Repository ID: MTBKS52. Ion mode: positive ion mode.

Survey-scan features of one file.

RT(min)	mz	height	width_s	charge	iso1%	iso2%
0.78	1030.439	1.4e2	3	-	-	-
0.78	796.552	1.4e2	3	-	-	-
0.78	1200.336	1.3e2	3	-	-	-
0.78	1284.302	1.2e2	3	-	-	-
0.78	762.598	1.1e2	4	-	-	-
0.78	930.512	1.0e2	3	-	-	-
0.78	426.795	1.0e2	3	-	-	-
0.78	1016.453	9.7e1	3	-	-	-
0.78	1436.210	8.3e1	3	-	-	-
0.78	914.515	6.4e1	4	-	-	-
0.78	1192.341	6.4e1	2	-	-	-
0.78	1334.268	6.4e1	3	-	-	-
0.78	1066.433	6.2e1	4	-	-	-
0.78	1242.312	5.8e1	2	-	-	-
0.79	290.832	3.4e3	3	-	-	-
0.79	542.688	1.5e3	3	-	-	-
0.79	292.834	1.3e3	3	-	-	-
0.79	458.736	1.2e3	3	-	-	-
0.79	122.925	1.1e3	4	-	-	-
0.79	526.717	6.6e2	4	1	10	45
0.79	208.880	6.6e2	3	-	-	-
0.79	460.735	5.8e2	3	-	-	-
0.79	442.767	5.0e2	3	-	-	-
0.79	274.862	5.0e2	4	-	-	-
0.79	626.646	2.5e2	2	-	-	-
0.79	374.789	2.4e2	3	-	-	-
0.79	694.625	2.3e2	3	-	-	-
0.79	794.548	2.1e2	2	-	-	-
0.79	862.528	2.1e2	3	-	-	-
0.79	444.766	2.1e2	4	-	-	-
0.79	710.598	2.1e2	3	-	-	-
0.79	946.483	1.8e2	3	-	-	-
0.79	291.839	1.8e2	3	-	-	-
0.79	190.910	1.7e2	4	-	-	-
0.79	358.818	1.6e2	3	-	-	-
0.79	1048.402	1.6e2	3	-	-	-
0.79	880.499	1.5e2	3	-	-	-
0.79	612.667	1.5e2	3	-	-	-
0.79	1114.377	1.4e2	3	1	60	-
0.79	964.449	1.4e2	2	-	-	-
0.79	276.862	1.2e2	4	-	-	-
0.79	1046.403	1.2e2	2	-	-	-
0.79	1132.373	9.7e1	3	-	-	-
0.79	1282.299	9.0e1	4	-	-	-
0.79	1130.357	8.9e1	2	-	-	-
0.79	1038.402	8.7e1	3	-	-	-
0.79	530.711	7.1e1	3	-	-	-
0.79	1302.279	7.1e1	2	-	-	-
0.79	866.514	6.8e1	2	-	-	-
0.79	1125.375	6.6e1	2	-	-	-
0.79	1024.434	6.5e1	2	-	-	-
0.79	512.747	6.5e1	3	-	-	-
0.79	1074.410	6.3e1	3	-	-	-
0.79	1041.406	5.6e1	3	-	-	-
0.79	544.687	9.0e2	3	1	9	25
0.79	124.926	2.6e2	3	-	-	-
0.79	294.833	1.8e2	3	-	-	-
0.79	712.597	1.8e2	3	-	-	-
0.79	207.887	9.1e1	3	-	-	-
0.79	718.550	8.2e1	2	-	-	-
0.79	1214.314	7.8e1	3	-	-	-
0.79	1366.245	7.5e1	3	-	-	-
0.79	1042.404	7.1e1	2	-	-	-
0.79	997.449	6.0e1	4	-	-	-
0.79	1033.421	5.8e1	4	-	-	-
0.81	214.842	8.4e1	2	-	-	-
0.82	212.843	3.0e2	3	-	-	-
0.82	222.024	2.6e2	2	-	-	-
0.83	174.893	1.5e2	3	-	-	-
0.83	305.122	1.0e2	3	-	-	-
0.85	258.103	1.3e2	3	-	-	-
0.85	148.058	5.3e2	3	-	-	-
0.85	130.050	4.1e2	3	-	-	-
0.87	147.076	2.3e2	4	-	-	-
0.87	215.016	7.2e1	3	-	-	-
0.88	219.021	1.4e2	5	-	-	-
0.88	203.048	6.4e1	5	-	-	-
0.90	455.085	4.3e2	2	-	-	-
0.90	138.056	2.5e2	3	-	-	-
0.90	456.094	5.7e1	3	-	-	-
0.92	263.007	3.3e2	7	-	-	-
0.93	129.058	5.9e1	3	-	-	-
0.94	381.042	3.0e3	4	-	-	-
0.94	383.056	7.3e2	4	1	15	-
0.94	365.083	6.5e2	5	-	-	-
0.94	325.096	6.1e2	3	1	16	-
0.95	543.092	8.0e2	4	1	30	-
0.95	343.105	3.4e2	3	-	-	-
0.95	127.040	3.0e2	3	-	-	-
0.95	335.047	2.5e2	2	-	-	-
0.95	145.050	2.1e2	2	-	-	-
0.95	505.140	1.8e2	2	-	-	-
0.95	712.139	1.8e2	3	2	49	-
0.95	489.159	1.3e2	4	-	-	-
0.95	163.061	1.2e2	3	-	-	-
0.95	123.058	7.8e1	3	-	-	-
0.95	783.148	7.4e1	3	-	-	-
0.95	883.681	7.2e1	2	-	-	-
0.95	1054.717	5.6e1	2	-	-	-
0.96	382.056	8.3e2	4	-	-	-
0.96	348.051	4.8e2	2	1	15	-
0.96	723.136	3.8e2	4	1	33	-
0.96	1065.211	1.7e2	3	1	47	-
0.96	541.096	1.4e2	2	2	46	-
0.96	277.096	1.0e2	3	-	-	-
0.96	279.037	6.8e1	4	-	-	-
0.96	261.027	6.3e1	6	-	-	-
0.96	738.089	2.0e2	4	1	66	28
0.96	396.011	1.0e2	3	-	-	-
0.96	837.055	6.9e1	6	-	-	-
0.96	414.023	5.7e1	3	-	-	-
0.97	275.985	6.5e1	3	-	-	-
1.20	177.037	8.2e1	5	-	-	-
1.21	141.019	7.3e1	6	-	-	-
1.29	118.089	6.8e1	4	-	-	-
1.31	348.052	5.3e2	3	1	16	-
1.31	277.021	6.0e1	4	-	-	-
1.35	185.005	1.3e2	8	-	-	-
1.43	133.034	6.3e1	5	-	-	-
1.44	150.059	8.5e1	5	-	-	-
1.49	227.011	1.2e2	4	-	-	-
1.49	242.982	9.3e1	3	-	-	-
1.49	449.950	5.9e1	2	-	-	-
1.50	337.074	1.4e2	4	2	37	-
1.50	169.014	1.3e2	4	-	-	-
1.51	440.957	5.8e1	3	-	-	-
1.51	393.961	2.8e2	3	1	15	-
1.51	139.004	1.9e2	4	-	-	-
1.51	437.945	1.9e2	3	-	-	-
1.51	438.953	1.9e2	3	-	-	-
1.51	215.011	1.4e2	3	-	-	-
1.51	111.010	6.5e1	4	-	-	-
1.51	157.014	5.9e1	3	-	-	-
1.52	111.014	5.9e1	4	-	-	-
1.63	141.961	6.2e1	16	-	-	-
1.83	130.052	6.3e1	5	-	-	-
1.84	643.123	6.8e1	4	1	24	-
1.84	322.576	5.6e1	4	-	-	-
1.84	322.067	1.4e2	3	-	-	-
1.85	332.119	1.0e2	3	-	-	-
1.87	113.038	6.9e1	3	-	-	-
1.90	182.077	3.5e2	2	-	-	-
1.90	165.053	2.7e2	3	-	-	-
1.90	307.065	2.1e2	3	-	-	-
1.90	136.077	1.4e2	3	-	-	-
1.90	147.045	6.3e1	2	-	-	-
1.92	101.026	9.2e1	4	-	-	-
1.94	170.044	6.1e1	3	-	-	-
1.98	132.104	2.0e2	3	1	8	-
2.00	269.100	2.0e2	4	-	-	-
2.00	136.063	2.0e2	3	-	-	-
2.06	132.102	3.1e2	3	-	-	-
2.25	158.960	7.5e1	13	1	8	-
2.28	335.114	7.3e1	3	-	-	-
2.44	305.107	1.1e2	3	-	-	-
2.57	166.082	4.6e2	3	-	-	-
2.57	120.082	3.8e2	3	1	13	-
2.94	474.140	1.4e2	3	-	-	-
2.96	319.120	1.1e2	4	-	-	-
3.03	158.962	9.1e1	88	-	-	-
3.04	113.968	5.9e1	80	-	-	-
3.16	448.164	1.9e2	2	-	-	-
3.20	130.969	5.7e1	74	-	-	-
3.22	188.067	2.8e2	2	-	-	-
3.28	561.198	8.6e1	3	-	-	-
3.37	231.162	7.1e1	3	-	-	-
3.56	158.963	7.4e1	5	-	-	-
3.63	581.100	3.8e3	3	1	32	9
3.63	613.106	6.0e1	4	-	-	-
3.64	580.098	7.8e1	3	-	-	-
3.64	613.095	5.6e1	4	-	-	-
3.64	436.147	5.6e1	10	-	-	-
3.64	603.082	1.2e2	4	-	-	-
3.65	438.158	8.3e1	3	-	-	-
3.80	595.115	1.0e2	4	-	-	-
3.81	603.086	2.3e2	5	-	-	-
3.81	1183.162	9.4e1	3	1	58	31
3.81	680.010	5.9e1	5	-	-	-
3.82	582.108	3.0e3	3	1	33	8
3.82	580.098	2.0e2	4	-	-	-
3.82	563.095	1.9e2	3	-	-	-
3.82	613.096	1.8e2	4	1	29	-
3.82	1161.188	1.7e2	3	1	51	22
3.82	1214.094	9.8e1	2	1	117	57
3.82	607.550	7.2e1	4	2	106	-
3.83	579.088	1.2e2	3	-	-	-
3.86	406.145	6.5e1	10	-	-	-
3.88	581.101	3.5e3	4	-	-	-
3.88	408.152	6.1e1	4	-	-	-
3.89	563.100	1.1e2	4	-	-	-
3.89	634.013	6.2e1	3	-	-	-
3.91	565.106	3.3e3	3	1	35	9
3.91	587.086	1.0e2	4	-	-	-
3.92	233.078	7.3e1	2	-	-	-
3.94	664.022	1.4e2	4	-	-	-
3.95	612.116	2.3e3	3	1	32	-
3.95	449.079	1.9e2	4	-	-	-
3.95	633.095	1.7e2	4	1	32	-
3.95	664.014	1.5e2	3	-	-	-
3.95	665.024	1.3e2	4	-	-	-
3.95	643.100	1.0e2	2	-	-	-
3.95	1274.107	7.5e1	3	-	-	-
3.96	610.107	1.5e2	4	-	-	-
3.99	727.151	6.3e1	3	-	-	-
4.02	595.123	9.5e1	3	-	-	-
4.03	158.961	8.9e1	42	-	-	-
4.04	337.038	1.3e2	4	1	18	-
4.08	587.092	2.5e2	3	1	34	-
4.08	1151.173	1.1e2	3	-	-	-
4.08	619.027	7.5e1	2	1	26	-
4.08	592.069	6.8e1	3	2	42	-
4.08	245.178	5.9e1	3	-	-	-
4.08	566.115	3.2e3	3	1	29	6
4.08	547.102	2.8e2	4	1	30	-
4.08	1129.200	1.2e2	3	-	-	-
4.08	1183.110	1.0e2	3	-	-	-
4.08	1693.281	8.1e1	3	-	-	-
4.08	665.027	6.1e1	3	-	-	-
4.09	618.023	9.3e1	3	-	-	-
4.10	956.036	6.9e1	2	-	-	-
4.12	340.056	4.2e2	3	-	-	-
4.12	729.986	1.1e2	2	-	-	-
4.13	611.111	9.9e1	5	-	-	-
4.14	448.070	6.3e1	2	-	-	-
4.15	449.077	1.0e3	4	1	35	-
4.17	773.125	1.0e3	3	1	39	13
4.19	565.108	3.5e3	4	1	34	9
4.19	303.128	8.2e1	3	-	-	-
4.19	568.112	7.1e1	4	-	-	-
4.23	595.120	6.0e2	3	-	-	-
4.27	236.172	3.3e2	4	-	-	-
4.30	595.112	5.0e3	3	-	-	-
4.30	596.122	1.9e3	3	1	33	8
4.30	433.086	2.1e2	4	1	23	-
4.30	617.091	1.7e2	5	-	-	-
4.31	617.102	2.1e2	4	-	-	-
4.31	648.027	1.5e2	3	-	-	-
4.31	1243.138	6.9e1	3	-	-	-
4.36	480.192	2.3e2	2	1	31	-
4.36	158.962	1.0e2	53	-	-	-
4.36	815.151	1.5e2	3	1	41	-
4.38	113.968	5.7e1	33	-	-	-
4.41	757.132	1.3e3	3	1	39	13
4.41	565.115	1.2e2	4	1	24	-
4.41	179.067	6.1e1	2	-	-	-
4.44	625.120	5.1e3	3	1	34	10
4.44	787.140	3.2e3	3	1	39	12
4.44	678.038	1.1e2	4	-	-	-
4.44	809.113	8.5e1	4	-	-	-
4.45	463.100	1.1e2	3	-	-	-
4.45	679.030	8.7e1	4	1	28	-
4.47	535.104	3.1e2	2	-	-	-
4.48	480.192	2.0e2	3	-	-	-
4.50	579.132	8.2e1	3	-	-	-
4.52	482.208	1.2e2	4	-	-	-
4.52	113.968	6.2e1	22	-	-	-
4.54	609.101	8.3e1	3	-	-	-
4.55	683.087	6.2e2	3	1	29	10
4.55	653.084	8.2e1	4	-	-	-
4.57	595.121	2.1e2	5	1	32	-
4.57	433.088	1.6e2	4	-	-	-
4.60	757.131	9.2e2	3	1	39	12
4.61	787.138	6.7e2	3	1	38	20
4.63	347.150	1.5e2	3	-	-	-
4.64	581.101	8.9e1	5	-	-	-
4.66	639.105	3.5e2	4	1	34	-
4.67	669.110	1.5e3	3	1	31	11
4.68	757.138	7.5e1	3	-	-	-
4.68	503.159	7.5e1	3	-	-	-
4.68	593.101	7.5e1	4	1	34	-
4.68	339.053	1.3e2	3	-	-	-
4.71	147.047	5.6e1	4	-	-	-
4.74	463.094	1.5e2	4	-	-	-
4.75	449.076	1.0e3	3	1	24	-
4.78	339.054	6.3e1	3	-	-	-
4.79	479.086	2.7e2	3	1	23	-
4.81	321.045	8.8e1	3	-	-	-
4.86	801.154	4.2e3	3	1	35	12
4.86	823.131	1.2e2	4	-	-	-
4.88	741.140	8.1e2	3	1	35	11
4.88	825.076	6.3e1	4	-	-	-
4.90	771.148	3.6e3	3	1	40	12
4.90	493.103	8.3e1	3	-	-	-
4.90	794.118	6.2e1	4	-	-	-
4.90	793.131	1.1e2	4	-	-	-
4.93	655.138	1.3e2	4	-	-	-
4.98	579.124	1.4e2	2	-	-	-
5.00	182.191	6.1e1	5	-	-	-
5.05	639.141	8.3e2	3	1	31	-
5.07	610.140	9.5e1	3	1	30	-
5.12	577.110	3.2e2	3	-	-	-
5.13	625.131	1.2e2	4	1	34	-
5.22	433.083	1.1e2	3	-	-	-
5.23	130.969	6.2e1	55	-	-	-
5.26	353.067	1.6e2	4	-	-	-
5.28	859.117	3.0e2	3	1	47	-
5.31	493.090	3.7e3	4	1	36	-
5.31	985.173	5.7e2	3	1	56	-
5.31	588.031	6.7e1	5	-	-	-
5.32	492.091	8.1e1	3	-	-	-
5.32	588.038	7.4e1	5	-	-	-
5.32	592.009	6.6e1	4	-	-	-
5.32	522.212	6.0e1	3	-	-	-
5.33	331.065	7.7e1	4	-	-	-
5.34	463.090	8.0e2	4	1	24	-
5.34	214.174	2.1e2	3	-	-	-
5.35	846.134	5.9e1	4	-	-	-
5.52	832.153	5.6e1	3	-	-	-
5.53	493.103	1.3e2	5	-	-	-
5.55	689.152	3.5e2	3	1	41	16
5.55	720.171	9.6e1	4	-	-	-
5.56	719.158	2.5e2	4	-	-	-
5.56	515.114	7.6e1	4	-	-	-
5.57	801.151	5.9e1	3	-	-	-
5.69	801.158	8.4e1	4	-	-	-
5.73	689.151	4.3e2	3	1	36	9
6.06	113.968	6.4e1	86	-	-	-
6.06	130.970	6.3e1	54	-	-	-
6.30	158.961	1.1e2	16	-	-	-
6.31	287.043	7.0e1	4	-	-	-
6.71	113.968	6.7e1	73	-	-	-
6.74	128.955	6.1e1	70	-	-	-
6.77	130.970	7.0e1	29	-	-	-
6.79	158.962	1.2e2	64	-	-	-
6.93	130.967	6.2e1	7	-	-	-
7.09	130.969	6.4e1	10	-	-	-
7.10	331.063	4.3e2	5	-	-	-
7.12	527.119	1.5e2	5	-	-	-
7.16	275.191	2.9e2	5	1	24	-
7.16	195.137	7.9e1	3	-	-	-
7.17	351.196	2.5e2	4	1	26	-
7.17	293.200	1.6e2	5	1	22	-
7.18	293.196	1.5e2	4	1	23	-
7.19	364.115	1.0e2	2	-	-	-
7.27	130.971	6.8e1	8	-	-	-
7.32	527.116	1.0e2	4	-	-	-
7.34	128.956	5.6e1	13	-	-	-
7.61	195.133	8.4e1	5	-	-	-
7.62	353.211	1.9e2	6	1	25	-
7.62	295.214	1.2e2	5	-	-	-
7.62	277.207	1.1e2	3	-	-	-
7.62	714.344	7.8e1	4	-	-	-
7.70	279.080	7.9e1	6	-	-	-
7.71	482.201	1.2e2	6	-	-	-
7.71	269.073	8.4e1	4	-	-	-
7.72	161.132	1.9e2	6	1	16	-
7.72	279.083	7.6e1	3	-	-	-
7.73	179.140	2.4e2	5	-	-	-
7.74	238.058	1.1e2	5	-	-	-
7.81	158.962	1.2e2	23	-	-	-
7.91	111.022	9.7e1	83	-	-	-
7.95	130.969	6.2e1	60	-	-	-
7.96	113.966	6.0e1	8	-	-	-
8.10	158.961	1.2e2	106	-	-	-
8.19	128.954	6.6e1	50	-	-	-
8.44	130.969	6.0e1	50	-	-	-
8.47	128.954	5.6e1	31	-	-	-
8.57	113.968	6.7e1	91	-	-	-
9.15	474.217	5.8e1	5	-	-	-
9.16	432.211	3.3e2	9	1	29	-
9.16	409.138	3.0e2	8	1	29	-
9.16	418.198	1.4e2	8	1	30	-
9.16	795.271	9.7e1	3	-	-	-
9.17	387.155	8.2e2	7	1	22	7
9.17	105.074	1.2e2	7	1	11	-
9.17	121.068	7.4e1	8	-	-	-
9.17	404.184	6.0e1	6	-	-	-
9.61	158.962	1.0e2	72	-	-	-
10.22	337.217	1.0e2	4	1	22	-
10.33	381.239	6.8e1	6	-	-	-
10.35	694.344	1.1e2	4	-	-	-
10.36	699.296	2.9e2	4	-	-	-
10.36	353.249	2.7e2	4	1	26	-
10.36	659.311	1.2e2	4	-	-	-
10.36	730.230	1.0e2	4	1	53	30
10.36	367.124	7.5e1	4	2	39	-
10.37	497.273	1.0e2	8	-	-	-
10.43	381.243	7.0e1	4	-	-	-
10.46	158.964	7.6e1	6	-	-	-
10.47	476.242	1.6e2	6	1	38	7
10.51	520.255	8.4e1	4	-	-	-
10.52	518.286	5.6e2	5	1	29	-
10.62	699.302	1.4e2	6	1	38	-
10.63	353.251	1.7e2	5	1	25	-
10.63	699.295	1.6e2	6	1	34	-
10.63	730.221	6.5e1	5	-	-	-
10.63	694.346	6.5e1	4	1	39	-
10.71	476.249	1.2e2	6	1	24	-
10.76	112.019	7.6e1	87	-	-	-
10.76	518.286	2.8e2	5	1	31	-
10.82	158.961	7.5e1	17	-	-	-
11.02	277.205	1.7e2	6	-	-	-
11.07	158.961	7.4e1	6	-	-	-
11.11	158.962	7.1e1	38	-	-	-
11.18	333.226	1.4e2	8	1	27	-
11.25	478.258	5.5e2	5	1	28	-
11.30	520.299	1.7e3	5	1	31	-
11.30	542.286	7.0e1	4	-	-	-
11.31	452.214	6.1e1	4	-	-	-
11.36	579.239	1.4e2	5	1	34	13
